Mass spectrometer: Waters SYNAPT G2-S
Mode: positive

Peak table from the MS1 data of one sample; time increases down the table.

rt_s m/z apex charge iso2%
809 197.916 1.4e3 - -
809 133.064 1.3e3 - -
809 225.911 1.1e3 - -
809 202.896 4.8e2 - -
809 110.978 4.4e2 - -
814 213.889 1.0e3 - -
814 115.979 5.6e2 - -
814 109.960 4.3e2 - -
817 105.964 9.4e2 - -
817 160.964 6.8e2 - -
817 100.933 4.6e2 - -
817 114.962 4.4e2 - -
817 183.958 4.0e2 - -
817 331.846 3.6e2 - -
822 181.932 1.5e3 - -
822 247.892 1.5e3 - -
822 111.969 1.2e3 - -
822 219.898 7.3e2 - -
822 138.960 5.1e2 - -
822 196.411 4.9e2 - -
822 258.864 3.8e2 - -
822 112.979 3.3e2 - -
822 156.966 2.8e2 - -
822 277.890 2.5e2 - -
825 201.887 1.3e3 - -
825 279.865 1.2e3 1 -
825 411.757 9.4e2 - -
825 217.860 7.8e2 - -
825 218.868 7.3e2 - -
825 258.886 7.1e2 - -
825 149.907 6.7e2 - -
825 136.463 6.1e2 - -
825 192.933 4.9e2 - -
825 182.930 4.8e2 - -
825 173.871 4.1e2 - -
825 210.941 3.1e2 - -
825 155.961 3.1e2 - -
825 177.957 3.1e2 - -
825 162.938 3.0e2 - -
825 347.816 3.0e2 - -
